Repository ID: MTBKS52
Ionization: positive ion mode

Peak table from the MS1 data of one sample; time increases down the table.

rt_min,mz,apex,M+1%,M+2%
0.10,115.969,9.1e0,-,-
0.11,158.004,1.8e1,-,-
0.13,130.014,9.6e0,-,-
0.14,156.971,1.2e1,-,-
0.16,158.007,1.8e1,-,-
0.19,112.958,1.3e1,-,-
0.20,117.939,2.2e1,-,-
0.22,102.015,1.0e1,-,-
0.23,114.971,1.3e1,-,-
0.25,186.961,2.9e1,-,-
0.28,156.973,9.1e0,-,-
0.30,117.935,1.7e1,-,-
0.33,100.933,9.1e0,-,-
0.34,158.006,1.5e1,-,-
0.36,107.952,1.2e1,-,-
0.36,130.014,9.1e0,-,-
0.39,128.955,4.0e1,8,-
0.40,159.971,1.0e1,-,-
0.41,130.970,3.5e1,-,-
0.41,139.969,1.3e1,-,-
0.45,117.937,2.6e1,-,-
0.46,145.933,2.7e1,-,-
0.49,143.965,2.1e1,-,-
0.49,107.954,1.3e1,-,-
0.53,128.953,3.1e1,-,-
0.54,112.959,1.1e1,-,-
0.54,114.970,1.1e1,-,-
0.58,186.958,3.1e1,-,-
0.59,158.003,1.4e1,-,-
0.60,135.950,1.4e1,-,-
0.60,111.033,1.1e1,-,-
0.62,112.964,9.1e0,-,-
0.63,117.938,2.7e1,-,-
0.64,128.957,3.4e1,-,-
0.64,145.933,2.3e1,-,-
0.64,118.948,1.4e1,-,-
0.68,146.170,3.5e1,-,-
0.69,218.983,1.4e1,-,-
0.69,101.028,9.1e0,-,-
0.70,441.879,3.6e1,-,-
0.70,756.860,3.1e1,-,-
0.70,754.858,3.0e1,-,-
0.70,110.266,3.0e1,-,-
0.70,868.834,2.8e1,-,-
0.70,327.899,2.4e1,-,-
0.70,272.948,2.0e1,-,-
0.70,151.957,1.6e1,-,-
0.70,110.312,1.0e1,-,-
0.71,755.857,3.6e1,-,-
0.71,133.001,3.6e1,-,-
0.71,556.861,3.5e1,-,-
0.71,123.045,3.3e1,-,-
0.71,215.921,3.2e1,-,-
0.71,451.906,3.1e1,-,-
0.71,256.945,3.1e1,-,-
0.71,149.958,3.0e1,-,-
0.71,267.932,2.1e1,-,-
0.71,482.860,2.1e1,-,-
0.71,117.949,2.1e1,-,-
0.71,784.829,1.9e1,-,-
0.71,156.015,1.7e1,-,-
0.71,203.928,1.4e1,-,-
0.71,310.898,1.2e1,-,-
0.71,102.022,1.0e1,-,-
0.72,100.027,4.7e1,-,-
0.72,129.028,4.5e1,-,-
0.72,105.003,3.2e1,-,-
0.72,152.041,3.1e1,-,-
0.72,130.022,2.1e1,-,-
0.73,115.995,2.6e1,-,-
0.73,226.908,1.4e1,-,-
0.73,153.952,1.1e1,-,-
0.74,214.919,5.0e1,-,-
0.77,426.823,5.4e1,-,-
0.77,678.711,5.3e1,-,-
0.77,1199.448,4.5e1,-,-
0.77,530.754,4.3e1,-,-
0.78,210.888,4.6e1,-,-
0.78,1370.379,4.1e1,-,-
0.78,1538.269,3.5e1,-,-
0.79,1358.365,3.3e1,-,-
0.84,173.026,1.4e1,-,-
0.85,120.069,4.4e1,-,-
0.85,294.137,4.4e1,-,-
0.85,109.028,1.0e1,-,-
0.86,418.931,3.4e1,-,-
0.86,252.978,1.8e1,-,-
0.86,520.938,9.1e0,-,-
0.88,118.091,2.1e1,-,-
0.88,262.106,1.7e1,-,-
0.89,726.958,2.1e1,-,-
0.89,433.902,9.1e0,-,-
0.90,470.073,3.1e1,-,-
0.90,304.161,1.8e1,-,-
0.92,139.042,4.8e1,-,-
0.92,134.048,4.8e1,-,-
0.93,503.213,5.1e1,-,-
0.93,432.175,3.3e1,-,-
0.93,462.185,3.0e1,-,-
0.93,106.052,1.6e1,-,-
